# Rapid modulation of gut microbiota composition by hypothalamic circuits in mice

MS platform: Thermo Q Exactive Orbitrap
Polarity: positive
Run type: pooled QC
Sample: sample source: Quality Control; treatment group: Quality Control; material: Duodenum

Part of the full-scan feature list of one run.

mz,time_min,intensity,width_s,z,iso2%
141.0659,11.02,9.9e5,13,-,-
121.0648,11.02,8.7e5,32,-,-
189.1233,11.02,8.4e5,23,-,-
160.0757,11.02,3.5e5,23,-,-
147.0844,11.02,3.1e5,35,-,-
123.0969,11.02,2.1e5,13,-,-
144.0808,11.02,2.0e5,80,-,-
112.0870,11.02,1.7e5,16,-,-
97.0760,11.02,1.1e5,29,-,-
101.0597,11.02,9.8e4,23,-,-
81.0336,11.02,9.4e4,23,-,-
135.0916,11.02,8.2e4,23,-,-
129.0740,11.02,7.6e4,29,-,-
75.0557,11.02,6.0e4,45,-,-
74.0965,11.07,1.4e6,38,-,-
245.1858,11.07,5.9e5,10,-,-
177.1022,11.07,4.8e5,23,-,-
147.1127,11.07,4.7e5,16,-,-
131.0897,11.07,1.8e5,26,-,-
139.0865,11.07,1.7e5,83,-,-
151.0863,11.07,6.0e4,19,-,-
213.1233,11.13,1.5e6,13,-,-
215.1389,11.13,8.7e5,16,-,-
117.0658,11.13,6.9e5,19,-,-
333.1764,11.13,6.1e5,10,-,-
502.2614,11.13,4.0e5,10,-,-
219.1337,11.13,3.9e5,10,-,-
314.1707,11.13,3.8e5,19,-,-
347.1921,11.13,3.4e5,16,-,-
758.5688,11.13,3.3e5,13,-,-
388.2185,11.13,2.6e5,13,-,-
82.0418,11.13,2.0e5,227,-,-
185.1283,11.13,1.2e5,54,-,-
145.1336,11.13,1.2e5,29,-,-
787.6016,11.13,1.1e5,22,-,-
102.0550,11.18,1.6e6,32,-,-
111.0916,11.18,8.8e5,26,-,-
107.0654,11.18,2.9e5,19,-,-
90.0774,11.23,1.1e6,19,-,-
201.1233,11.23,2.2e5,48,-,-
357.3549,11.23,1.8e5,51,-,-
78.0671,11.23,1.7e5,19,-,-
243.1699,11.23,1.4e5,29,-,-
195.1227,11.23,1.4e5,38,-,-
160.0967,11.23,1.4e5,38,-,-
87.0786,11.29,9.7e5,13,-,-
115.0503,11.29,2.9e5,22,-,-
90.0454,11.29,1.6e5,16,-,-
109.0760,11.29,1.4e5,26,-,-
121.0647,11.34,6.6e5,41,-,-
175.1073,11.34,5.7e5,13,-,-
245.1352,11.34,4.0e5,19,-,-
75.0568,11.34,3.8e5,19,-,-
112.0873,11.34,3.4e5,16,-,-
125.0711,11.34,3.3e5,42,-,-
128.0818,11.34,2.3e5,38,-,-
121.0759,11.34,1.8e5,19,-,-
152.0818,11.34,1.7e5,42,-,-
227.1386,11.34,1.0e5,29,-,-
81.0643,11.34,7.2e4,195,-,-
205.1183,11.39,4.5e5,9,-,-
190.1073,11.39,1.1e5,9,-,-
786.5973,11.39,8.9e4,32,-,-
122.0634,11.44,9.4e5,10,-,-
112.0229,11.44,6.3e5,10,-,-
92.0165,11.44,4.0e5,10,-,-
156.9637,11.44,1.6e5,22,-,-
100.1120,11.44,8.3e4,16,-,-
142.1168,11.44,8.0e4,118,-,-
243.1827,11.50,7.7e5,16,2,-
485.3582,11.50,3.8e5,16,-,-
188.1281,11.50,2.5e5,16,-,-
152.0706,11.50,2.0e5,16,-,-
212.1029,11.50,1.9e5,13,-,-
197.0007,11.50,9.5e4,38,-,-
219.1338,11.50,8.2e4,19,-,-
84.0444,11.55,5.2e5,10,-,-
227.1250,11.55,3.3e5,19,-,-
171.0763,11.55,2.2e5,19,-,-
136.0756,11.55,1.2e5,99,-,-
214.0061,11.60,1.2e6,13,-,-
281.9934,11.60,1.2e6,10,-,-
122.0713,11.60,9.4e5,16,-,-
90.9747,11.60,4.9e5,22,-,-
144.0478,11.60,3.5e5,16,-,-
64.0018,11.60,2.3e5,32,-,-
140.0681,11.60,8.2e4,61,-,-
770.8505,11.66,1.3e6,13,-,-
308.9543,11.66,1.2e6,13,1,-
376.9416,11.66,1.2e6,13,-,-
106.0393,11.66,1.0e6,19,-,-
838.8383,11.66,9.4e5,10,-,-
104.9924,11.66,9.2e5,16,-,-
444.9292,11.66,7.9e5,13,-,-
105.0384,11.66,7.6e5,16,-,-
65.0130,11.66,7.0e5,19,-,-
512.9169,11.66,4.9e5,13,-,-
580.9042,11.66,4.8e5,13,-,-
348.0700,11.66,4.6e5,61,1,-
370.0519,11.66,4.1e5,13,-,-
146.0188,11.66,3.3e5,13,-,-
105.0720,11.66,3.2e5,22,-,-
392.0339,11.66,3.0e5,13,-,-
105.0363,11.66,2.4e5,16,-,-
460.0215,11.66,2.4e5,13,-,-
204.0356,11.66,2.1e5,16,-,-
150.0760,11.66,1.8e5,29,-,-
217.1046,11.66,1.5e5,25,-,-
272.0228,11.66,1.5e5,13,-,-
133.0002,11.66,9.9e4,13,-,-
114.0585,11.66,9.8e4,86,-,-
409.3138,11.66,7.1e4,54,-,-
199.9906,11.71,1.0e6,13,-,-
105.0463,11.71,8.1e5,13,-,-
433.0924,11.71,5.3e5,13,-,-
105.0707,11.71,2.9e5,22,-,-
648.8904,11.71,2.5e5,13,-,-
105.0141,11.71,2.5e5,19,-,-
82.0264,11.71,2.5e5,16,-,-
135.0027,11.71,1.8e5,16,-,-
90.9712,11.71,1.4e5,13,-,-
105.0489,11.71,1.4e5,13,-,-
158.9116,11.71,1.3e5,13,-,-
117.0677,11.71,5.3e4,29,-,-
355.3395,11.71,4.0e4,32,-,-
76.0393,11.76,9.4e5,61,-,-
64.0187,11.76,2.2e5,16,-,-
137.0513,11.76,1.6e5,22,-,-
90.9806,11.76,1.6e5,13,-,-
440.3366,11.76,1.4e5,195,-,-
80.9479,11.76,1.0e5,22,-,-
132.1131,11.76,1.0e5,19,-,-
129.0547,11.76,4.8e4,22,-,-
156.0760,11.76,4.2e4,29,-,-
327.0148,11.82,1.5e6,9,-,-
230.0955,11.82,9.0e5,13,-,-
169.0581,11.82,3.7e5,9,-,-
146.1652,11.82,2.3e5,54,-,-
325.0429,11.82,1.4e5,13,-,-
130.1087,11.82,1.3e5,86,-,-
175.9542,11.82,1.2e5,19,-,-
166.0805,11.82,1.2e5,29,-,-
81.0336,11.82,7.9e4,29,-,-
90.0321,11.82,7.3e4,93,-,-
348.2894,11.82,6.1e4,25,-,-
310.3100,11.82,5.2e4,118,-,-
73.0842,11.82,4.6e4,64,-,-
134.1085,11.82,4.6e4,22,-,-
121.0648,11.87,6.1e5,102,-,-
183.1129,11.87,7.1e4,73,-,-
185.0920,11.87,5.9e4,93,-,-
117.0658,11.92,7.5e5,19,-,-
76.0569,11.92,1.2e5,13,-,-
166.0533,11.97,4.1e5,10,-,-
191.1025,11.97,3.9e5,13,-,-
78.0436,11.97,1.8e5,19,-,-
77.0364,11.97,1.6e5,38,-,-
236.1491,11.97,1.0e5,13,-,-
177.0246,12.03,1.2e6,13,-,-
150.0138,12.03,7.5e5,13,-,-
114.0621,12.03,4.7e5,41,-,-
76.0416,12.03,2.1e5,22,-,-
116.0341,12.03,1.7e5,13,-,-
87.0553,12.03,1.2e5,19,-,-
123.0917,12.03,1.1e5,74,-,-
76.0213,12.03,9.9e4,19,-,-
118.0905,12.03,5.7e4,29,-,-
95.0564,12.03,4.7e4,42,-,-
200.1394,12.03,3.5e4,19,-,-
110.0570,12.08,1.2e6,13,-,-
141.1134,12.08,1.1e6,16,-,-
79.9898,12.08,1.1e6,90,-,-
203.1025,12.08,4.1e5,13,-,-
88.0393,12.08,4.1e5,90,-,-
189.1233,12.08,3.1e5,16,-,-
367.1430,12.08,2.4e5,13,-,-
173.0210,12.08,2.2e5,16,-,-
83.0404,12.08,1.9e5,13,-,-
216.9847,12.08,1.8e5,16,-,-
121.0840,12.08,1.7e5,41,-,-
217.1546,12.08,1.4e5,16,-,-
190.1074,12.08,1.4e5,16,-,-
180.1019,12.08,1.3e5,16,-,-
155.0814,12.08,1.3e5,64,-,-
181.0719,12.08,1.1e5,16,-,-
135.0916,12.08,1.0e5,109,-,-
114.0549,12.08,1.0e5,26,-,-
142.0612,12.08,8.9e4,89,-,-
125.1074,12.08,8.0e4,198,-,-
347.1922,12.08,7.7e4,13,-,-
222.1487,12.08,7.4e4,51,-,-
119.0818,12.08,7.3e4,16,-,-
114.1276,12.08,7.2e4,29,-,-
199.1077,12.08,7.0e4,54,-,-
181.0971,12.08,6.2e4,115,-,-
204.1230,12.08,5.8e4,77,-,-
103.0542,12.08,5.5e4,58,-,-
210.1236,12.08,5.4e4,32,-,-
759.5706,12.08,5.4e4,96,-,-
341.1815,12.08,5.3e4,19,-,-
